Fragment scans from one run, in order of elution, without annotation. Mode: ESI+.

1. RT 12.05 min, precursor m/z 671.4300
peak_list = {671.439: 100, 440.272: 9, 160.114: 8, 529.995: 8, 399.202: 6, 519.341: 6, 588.356: 5, 504.238: 5, 259.162: 5, 133.086: 5, 371.228: 5, 379.361: 5, 166.094: 4, 613.417: 4, 659.963: 4, 454.325: 4, 643.597: 4, 295.689: 4, 227.175: 4, 144.926: 4, 391.228: 4, 455.740: 4, 527.348: 4, 561.406: 4, 586.953: 4, 612.029: 4, 636.520: 4, 177.116: 4, 205.021: 4, 595.436: 4}

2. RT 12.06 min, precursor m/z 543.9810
peak_list = {280.126: 100, 124.084: 72, 193.043: 67, 243.132: 67, 463.186: 63, 207.109: 60, 347.265: 60, 429.135: 55, 177.121: 54, 499.436: 51, 471.233: 48, 482.371: 48, 307.999: 46, 379.259: 46, 431.374: 46, 504.246: 43, 458.290: 42, 372.180: 40, 462.319: 37, 361.209: 36, 447.259: 36, 226.960: 33, 253.070: 31, 317.049: 31, 417.072: 31, 436.263: 31, 477.367: 31, 223.113: 30, 261.134: 30, 456.444: 30}

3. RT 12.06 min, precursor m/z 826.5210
peak_list = {826.519: 100, 393.206: 2, 409.280: 1, 204.087: 1, 320.240: 1, 434.358: 1, 794.503: 1, 369.218: 1, 621.365: 1, 713.503: 1, 740.126: 1, 280.070: 1, 514.323: 1, 732.647: 1, 173.106: 1, 259.163: 1, 609.282: 1, 665.458: 1, 767.758: 1, 389.281: 1, 428.888: 1, 511.272: 1, 588.269: 1, 767.519: 1, 785.485: 1, 89.060: 1, 499.870: 1, 812.101: 1, 303.025: 1, 448.199: 1, 472.135: 1, 528.161: 1, 716.599: 1}

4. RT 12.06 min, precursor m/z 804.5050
peak_list = {804.510: 100, 604.716: 3, 455.341: 2, 757.048: 1, 214.146: 1, 575.751: 1, 786.624: 1, 686.333: 1, 566.295: 1, 660.437: 1, 734.421: 1, 491.049: 1, 543.760: 1, 189.113: 1, 177.108: 1, 509.785: 1, 284.269: 1, 147.006: 1, 518.189: 1, 602.622: 1, 657.488: 1, 200.958: 1, 598.521: 1, 705.487: 1, 183.096: 1, 523.312: 1, 583.388: 1, 750.523: 1, 594.919: 1, 611.216: 1, 645.246: 1, 732.379: 1, 738.861: 1}

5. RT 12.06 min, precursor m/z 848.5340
peak_list = {848.534: 100, 117.092: 4, 573.744: 4, 789.579: 4, 312.340: 3, 828.785: 3, 178.127: 2, 407.302: 2, 821.289: 2, 277.074: 2, 749.806: 2, 541.461: 2, 614.394: 2, 825.428: 2, 335.183: 2, 461.216: 2, 159.137: 2, 175.126: 2, 251.150: 2, 524.949: 2, 689.688: 2, 691.950: 2, 718.301: 2, 724.905: 2, 819.010: 2, 832.539: 2, 490.745: 2, 529.330: 2, 569.961: 2, 821.263: 2, 435.265: 2, 450.200: 2, 470.207: 2, 501.437: 2, 573.141: 2, 827.741: 2}

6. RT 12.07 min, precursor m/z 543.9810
peak_list = {506.777: 100, 177.144: 79, 503.241: 65, 336.226: 63, 242.084: 54, 124.082: 47, 499.376: 47, 301.301: 37, 80.054: 35, 113.052: 34, 233.114: 34, 251.189: 34, 443.806: 34, 462.326: 34, 499.297: 34, 373.996: 32}

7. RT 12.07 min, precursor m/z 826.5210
peak_list = {826.525: 100, 463.334: 2, 195.117: 2, 692.388: 1, 163.152: 1, 441.279: 1, 767.412: 1, 658.105: 1, 328.193: 1, 603.338: 1, 508.313: 1, 451.029: 1, 750.355: 1, 185.080: 1, 211.200: 1, 574.531: 1, 691.402: 1, 811.962: 1, 262.200: 1, 506.110: 1, 644.471: 1, 814.155: 1, 69.046: 1, 403.154: 1, 458.293: 1, 524.063: 1, 583.365: 1, 737.507: 1}

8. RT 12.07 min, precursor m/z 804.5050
peak_list = {804.511: 100, 656.090: 1, 310.124: 1, 89.063: 1, 466.227: 1, 345.177: 1, 573.679: 1, 582.805: 1, 353.140: 1, 464.058: 1, 547.433: 1, 591.374: 1, 644.979: 1}

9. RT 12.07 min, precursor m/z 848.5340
peak_list = {848.544: 100, 783.545: 6, 735.897: 5, 740.450: 5, 175.133: 3, 660.412: 3, 642.368: 3, 250.170: 3, 688.253: 2, 670.135: 2, 297.989: 2, 365.193: 2, 804.153: 2, 819.941: 2, 831.390: 2, 361.231: 2, 509.335: 2, 626.062: 2, 762.941: 2, 59.047: 2, 795.434: 2, 808.910: 2, 147.097: 2, 65.006: 1, 407.292: 1, 433.258: 1, 526.295: 1, 782.486: 1, 789.496: 1, 832.555: 1}

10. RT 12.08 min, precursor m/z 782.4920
peak_list = {782.498: 100, 636.016: 1, 660.758: 1, 500.995: 1, 632.714: 1, 606.934: 1}

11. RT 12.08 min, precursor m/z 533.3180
peak_list = {485.352: 100, 435.359: 91, 479.227: 89, 473.348: 70, 377.130: 68, 443.019: 66, 492.483: 64, 267.155: 60, 309.049: 60, 479.374: 60, 493.338: 57, 425.143: 53, 478.345: 53, 516.357: 53, 75.035: 47, 235.147: 45, 310.251: 45, 419.342: 45, 440.017: 45, 471.327: 45, 245.184: 43, 293.937: 43, 305.161: 43}

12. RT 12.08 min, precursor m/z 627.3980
peak_list = {264.205: 100, 415.257: 93, 108.090: 88, 177.114: 78, 436.357: 71, 568.326: 67, 554.374: 65, 283.181: 63, 599.385: 63, 179.149: 61, 541.570: 59, 247.161: 53, 541.318: 53, 119.049: 51, 270.244: 51, 616.054: 51, 498.111: 49, 163.073: 45, 608.368: 45, 241.195: 43, 303.104: 43, 433.143: 43, 517.785: 43, 577.371: 43, 609.027: 43, 143.104: 41, 239.867: 41}

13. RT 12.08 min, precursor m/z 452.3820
peak_list = {334.320: 100, 334.309: 93, 411.271: 35, 194.187: 35, 100.113: 28, 180.175: 25, 208.206: 24, 335.310: 24, 79.059: 21, 306.325: 21, 397.282: 20, 306.313: 19, 411.254: 19, 194.198: 17, 397.265: 17, 167.148: 16, 261.173: 15, 411.300: 15, 209.134: 14, 411.238: 14, 412.246: 14, 412.291: 13, 222.221: 12, 137.137: 11, 194.117: 11, 434.399: 11, 181.179: 11, 204.168: 11, 292.857: 10, 306.176: 10, 208.216: 9, 67.057: 9, 313.108: 9, 413.195: 9, 290.199: 9, 57.068: 8}

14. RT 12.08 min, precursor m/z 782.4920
peak_list = {782.499: 100, 782.569: 1, 781.491: 1, 782.656: 1, 781.719: 1}

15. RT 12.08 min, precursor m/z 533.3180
peak_list = {446.874: 100, 264.191: 75, 448.215: 71, 451.295: 65, 413.215: 60, 323.274: 54, 185.042: 51, 294.209: 51, 94.044: 49, 281.195: 49, 474.917: 48, 492.436: 48, 275.172: 46, 383.128: 43, 497.378: 41, 367.191: 40, 157.055: 35, 474.974: 35, 73.030: 33, 172.095: 33, 216.926: 33, 343.207: 33}

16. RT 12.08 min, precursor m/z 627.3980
peak_list = {554.391: 100, 495.688: 50, 554.876: 50, 544.345: 46, 312.075: 40, 576.839: 35, 124.076: 34, 128.061: 32, 252.232: 27, 468.241: 27, 290.176: 26, 415.271: 22, 402.267: 22, 598.429: 20, 610.195: 20, 377.326: 19, 584.443: 19, 328.145: 18, 401.746: 18, 157.121: 17, 448.298: 17, 505.205: 17}

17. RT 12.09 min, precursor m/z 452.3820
peak_list = {334.312: 100, 306.327: 17, 335.314: 16, 180.173: 14, 194.202: 11, 166.158: 11, 411.276: 10, 411.262: 9, 100.115: 9, 209.220: 8, 417.383: 8, 285.156: 8, 161.134: 7, 361.134: 7, 123.117: 6, 220.203: 6, 250.251: 6, 341.222: 6, 306.310: 6, 330.105: 5, 109.109: 5, 138.126: 5, 274.256: 5, 412.278: 5, 335.336: 5, 406.404: 5, 179.187: 5, 57.075: 4, 194.192: 4, 109.098: 4, 138.134: 4, 282.137: 4, 413.193: 4, 237.245: 4, 98.101: 4, 206.183: 3}

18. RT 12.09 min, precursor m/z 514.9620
peak_list = {247.055: 100, 269.253: 41, 427.097: 32, 269.244: 26, 474.309: 23, 247.070: 19, 433.268: 18, 141.165: 13, 497.274: 12, 337.334: 11, 475.413: 11, 322.967: 11, 165.067: 10, 338.183: 10, 299.919: 10, 418.258: 10, 478.668: 10, 501.227: 10, 448.235: 9, 376.282: 9, 309.238: 9, 317.089: 9, 475.228: 9, 416.302: 8, 448.197: 8}

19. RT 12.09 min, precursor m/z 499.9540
peak_list = {482.406: 100, 243.145: 94, 459.283: 94, 415.373: 76, 370.350: 72, 143.089: 65, 231.067: 57, 305.078: 57, 189.123: 54, 311.228: 54, 329.164: 52, 377.164: 52, 442.342: 52, 453.222: 50, 482.300: 50, 492.069: 50, 172.115: 48, 313.142: 48, 309.214: 46, 360.250: 46, 271.174: 43}

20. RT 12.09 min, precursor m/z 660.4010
peak_list = {544.009: 100, 625.431: 79, 459.239: 73, 587.395: 66, 616.945: 64, 265.223: 58, 157.047: 39, 496.349: 39, 632.497: 38, 158.093: 36, 390.134: 35, 547.453: 34, 642.388: 34, 133.085: 32, 165.170: 32, 620.226: 32, 171.085: 31, 469.343: 31, 444.199: 29, 639.554: 29, 648.035: 29, 540.804: 28, 596.415: 28, 514.981: 27, 214.115: 26, 368.213: 25, 431.294: 25, 564.373: 25, 586.451: 25}

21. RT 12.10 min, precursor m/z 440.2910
peak_list = {399.272: 100, 400.275: 14, 233.076: 12, 422.290: 11, 135.117: 10, 423.319: 10, 384.251: 9, 165.170: 9, 245.181: 7, 385.247: 7, 151.150: 6, 341.142: 6, 401.182: 6, 195.120: 6, 366.243: 6, 401.289: 6, 134.980: 6, 150.132: 6, 192.105: 6, 313.173: 6, 149.129: 5, 230.152: 5, 229.090: 5, 368.223: 5, 423.346: 5, 131.093: 5, 180.175: 5, 395.332: 5, 400.263: 5, 177.159: 5, 205.195: 5, 340.193: 5, 420.939: 5, 95.087: 4, 149.956: 4, 172.003: 4}

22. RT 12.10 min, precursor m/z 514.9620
peak_list = {247.051: 100, 247.065: 92, 269.250: 75, 501.043: 40, 248.066: 29, 474.283: 26, 367.286: 22, 149.136: 21, 170.997: 19, 448.219: 18, 474.969: 18, 498.316: 17, 498.481: 17, 207.065: 17, 325.207: 17, 368.065: 17, 147.043: 15, 475.256: 15, 403.409: 14, 416.294: 14, 127.072: 13, 247.135: 13, 95.089: 13, 241.197: 13, 282.208: 13, 390.288: 13, 503.484: 13}

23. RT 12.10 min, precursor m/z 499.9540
peak_list = {102.072: 100, 155.111: 96, 244.039: 72, 347.233: 61, 459.289: 59, 121.935: 55, 413.305: 52, 110.069: 48, 345.691: 44, 418.965: 44, 418.364: 39, 228.029: 38, 256.269: 37, 346.736: 37, 107.086: 35, 219.016: 32, 284.174: 32, 411.086: 32, 459.346: 32}

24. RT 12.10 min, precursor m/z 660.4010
peak_list = {541.401: 100, 499.974: 72, 492.285: 71, 414.232: 65, 143.078: 62, 626.433: 59, 547.286: 51, 455.341: 45, 484.973: 43, 131.111: 42, 577.356: 42, 186.125: 41, 636.234: 39, 296.132: 38, 343.089: 38, 150.062: 36, 301.257: 36, 655.038: 36, 126.008: 35, 534.130: 35, 615.448: 35, 89.058: 33, 125.057: 33, 486.403: 33, 542.434: 33, 578.965: 33, 411.270: 30, 414.019: 30, 427.355: 30, 544.985: 29}

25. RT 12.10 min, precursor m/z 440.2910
peak_list = {399.271: 100, 399.189: 25, 400.274: 15, 245.179: 14, 384.268: 10, 399.241: 10, 275.132: 10, 399.344: 9, 275.084: 9, 329.096: 8, 119.952: 8, 264.181: 8, 400.317: 7, 258.066: 7, 314.231: 7, 400.263: 7, 224.820: 6, 271.236: 6, 356.974: 6, 173.095: 6, 267.216: 6, 413.254: 6, 140.071: 6, 282.102: 6, 108.085: 5, 312.157: 5, 242.153: 5, 401.268: 5, 304.155: 5, 381.002: 5, 244.179: 5, 319.123: 5, 414.184: 5, 422.282: 5}

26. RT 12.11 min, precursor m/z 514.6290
peak_list = {247.058: 100, 269.246: 75, 332.230: 42, 457.268: 26, 389.339: 25, 267.056: 24, 358.283: 21, 367.234: 21, 313.209: 20, 351.188: 19, 474.397: 19, 411.325: 18, 475.328: 18, 329.324: 17, 385.214: 17, 252.876: 16, 262.996: 16, 256.163: 15, 270.088: 15, 448.202: 15, 418.912: 15}

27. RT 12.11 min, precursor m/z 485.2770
peak_list = {445.265: 100, 262.108: 52, 146.103: 42, 346.224: 40, 426.273: 38, 423.320: 36, 377.297: 27, 261.016: 26, 459.317: 25, 133.085: 23, 176.029: 20, 278.096: 20, 153.962: 19, 439.272: 19, 194.095: 18, 440.268: 18, 477.523: 18, 485.271: 18, 116.098: 17, 219.084: 17, 222.144: 17, 277.158: 17}

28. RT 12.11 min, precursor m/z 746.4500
peak_list = {746.460: 100, 716.948: 3, 133.090: 2, 719.500: 1, 716.449: 1, 676.295: 1, 591.371: 1, 668.619: 1, 171.125: 1, 177.120: 1, 701.434: 1, 177.112: 1, 141.160: 1, 644.443: 1, 178.109: 1, 333.144: 1, 447.528: 1, 117.094: 1, 383.252: 1, 397.210: 1, 493.744: 1, 609.689: 1, 174.122: 1, 581.461: 1, 596.402: 1, 233.082: 1, 375.361: 1, 729.069: 1, 729.490: 1, 690.237: 1}

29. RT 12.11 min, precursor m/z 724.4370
peak_list = {724.447: 100, 651.794: 3, 221.136: 2, 500.658: 2, 193.153: 1, 455.670: 1, 536.407: 1, 695.949: 1, 507.259: 1, 89.122: 1, 118.101: 1, 675.275: 1, 706.319: 1, 175.059: 1, 212.113: 1, 251.118: 1, 342.777: 1, 399.209: 1, 442.453: 1, 694.943: 1, 489.259: 1, 703.428: 1, 133.085: 1, 89.059: 1, 613.501: 1, 455.703: 1, 579.350: 1, 661.296: 1, 87.082: 1, 233.179: 1, 269.286: 1, 500.374: 1, 665.411: 1, 133.090: 1, 223.152: 1, 354.215: 1}

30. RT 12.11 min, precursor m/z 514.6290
peak_list = {247.065: 100, 269.252: 49, 432.299: 41, 433.264: 32, 72.060: 27, 347.183: 25, 473.371: 24, 166.097: 21, 400.267: 21, 363.283: 20, 217.087: 19, 258.118: 19, 111.046: 19, 469.450: 19, 270.243: 18, 330.247: 18, 473.322: 18, 435.156: 17, 189.009: 16, 166.086: 15, 404.850: 15, 454.309: 14, 300.804: 14, 446.276: 14, 448.233: 14, 480.390: 14, 500.346: 14}

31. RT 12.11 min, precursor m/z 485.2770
peak_list = {439.291: 100, 445.264: 75, 444.308: 59, 231.101: 46, 244.114: 40, 363.832: 40, 440.266: 33, 385.175: 30, 404.350: 29, 289.197: 28, 145.097: 27, 287.211: 27, 365.089: 27, 405.344: 27, 440.281: 27, 163.117: 25, 367.792: 25, 289.167: 24, 313.054: 23, 425.265: 23}

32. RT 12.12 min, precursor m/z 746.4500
peak_list = {717.462: 100, 716.957: 92, 219.167: 67, 518.362: 64, 314.271: 55, 635.393: 48, 706.361: 48, 705.347: 43, 288.145: 42, 545.567: 42, 71.082: 40, 416.260: 37, 561.584: 36, 573.386: 36, 605.885: 34, 646.483: 34, 662.303: 34, 667.998: 33, 701.410: 33, 280.176: 31, 400.145: 31, 679.363: 31, 723.784: 31, 195.009: 30, 507.582: 30, 552.500: 30, 632.905: 30, 314.313: 29, 387.245: 29, 150.095: 28, 402.242: 28, 497.825: 28, 687.496: 28, 700.569: 28, 133.083: 27, 301.011: 27}

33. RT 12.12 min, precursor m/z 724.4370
peak_list = {724.448: 100, 706.353: 1, 694.944: 1, 695.944: 1, 694.965: 1, 133.080: 1, 683.102: 1, 221.143: 1, 595.416: 1, 177.112: 1, 689.567: 1, 694.459: 1, 133.088: 1, 664.124: 1, 116.107: 1, 421.254: 1, 206.152: 1, 679.388: 1, 260.212: 1, 381.194: 1, 437.981: 1, 360.864: 1, 425.329: 1, 505.390: 1, 591.424: 1, 174.820: 1, 371.237: 1, 458.971: 1, 601.372: 1, 639.683: 1}

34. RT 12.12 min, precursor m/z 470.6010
peak_list = {430.279: 100, 431.301: 79, 431.247: 65, 324.147: 64, 285.198: 58, 413.297: 56, 103.034: 52, 388.217: 50, 431.231: 50, 133.103: 48, 142.135: 45, 207.181: 44, 338.120: 44, 371.171: 44, 153.127: 39, 333.202: 39, 400.224: 39, 429.245: 38, 226.159: 36, 384.202: 36, 391.279: 36, 419.982: 36, 311.261: 35, 146.089: 33, 190.156: 33, 429.288: 33, 135.112: 32, 276.143: 32, 358.933: 32, 166.042: 30, 371.746: 30, 439.247: 29}

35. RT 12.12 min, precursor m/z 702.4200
peak_list = {456.095: 100, 117.091: 64, 177.108: 59, 397.198: 52, 249.265: 51, 89.058: 48, 265.161: 46, 393.719: 46, 485.301: 40, 131.067: 38, 573.374: 36, 73.057: 34, 673.422: 34, 540.432: 33, 672.452: 33, 607.810: 31, 424.280: 30, 518.257: 30, 608.051: 30, 144.105: 29, 336.267: 29}

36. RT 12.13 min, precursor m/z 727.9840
peak_list = {694.946: 100, 694.439: 66, 694.463: 53, 694.968: 41, 695.445: 27, 572.602: 13, 108.062: 12, 488.329: 12, 571.321: 11, 574.676: 9, 544.887: 9, 684.480: 9, 300.224: 9, 706.481: 8, 449.376: 8, 539.350: 8, 559.325: 7, 605.746: 7, 519.960: 7, 448.209: 7, 456.505: 6, 613.277: 6, 583.400: 6, 166.055: 6, 219.121: 6, 465.238: 6, 322.233: 6, 377.201: 6, 471.345: 6, 608.411: 6, 289.202: 6, 177.111: 5, 378.209: 5, 477.072: 5}

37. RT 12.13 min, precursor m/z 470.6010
peak_list = {412.231: 100, 177.083: 78, 123.114: 59, 429.329: 51, 357.230: 50, 265.105: 47, 450.259: 47, 177.133: 40, 173.138: 35, 390.292: 30, 133.088: 29, 381.320: 28, 431.233: 28, 144.992: 27, 355.239: 27, 374.848: 27, 272.022: 26, 143.086: 24, 207.059: 23, 413.301: 23, 417.376: 23, 435.281: 23, 454.385: 23, 375.463: 22}

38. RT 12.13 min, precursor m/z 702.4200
peak_list = {672.938: 100, 233.175: 98, 133.085: 96, 87.047: 93, 673.429: 88, 131.068: 85, 672.430: 79, 634.392: 74, 133.092: 55, 223.063: 54, 161.118: 49, 221.145: 49, 231.075: 49, 254.816: 47, 57.072: 46, 175.102: 46, 562.423: 46, 115.078: 44, 669.389: 42, 660.350: 41, 453.133: 40, 581.246: 40, 630.601: 40, 643.296: 39}

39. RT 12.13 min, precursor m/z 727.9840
peak_list = {694.446: 100, 694.950: 49, 695.462: 24, 695.437: 20, 659.923: 11, 503.304: 10, 133.093: 9, 233.173: 8, 661.827: 6, 195.102: 6, 551.501: 6, 207.129: 5, 330.774: 5, 719.894: 5, 252.166: 5, 605.381: 5, 214.114: 4, 659.370: 4, 184.010: 4, 458.317: 4, 631.461: 4, 712.319: 4, 219.125: 4, 618.576: 4, 636.381: 4, 687.460: 4, 210.109: 4, 213.014: 4, 588.397: 4, 682.043: 4, 722.594: 4, 650.919: 4, 369.190: 3, 698.990: 3}

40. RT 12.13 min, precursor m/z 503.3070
peak_list = {463.303: 100, 462.294: 85, 398.891: 54, 296.179: 52, 464.266: 52, 129.105: 48, 311.012: 48, 295.179: 46, 379.260: 46, 297.175: 45, 234.237: 43, 463.277: 43, 100.112: 42, 117.090: 40, 462.336: 40, 189.078: 38, 249.144: 37, 331.075: 37, 361.309: 37, 203.070: 35, 395.745: 34, 117.965: 32, 125.061: 32, 307.231: 32, 318.205: 32, 463.359: 32}

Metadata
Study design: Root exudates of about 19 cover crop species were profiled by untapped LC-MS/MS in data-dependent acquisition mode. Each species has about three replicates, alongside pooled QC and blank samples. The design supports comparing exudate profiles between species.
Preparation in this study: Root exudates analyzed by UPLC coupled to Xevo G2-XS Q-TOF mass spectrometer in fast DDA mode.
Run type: pooled QC
Dataset: CoverCrop RootExudates LCMS/MS DDA
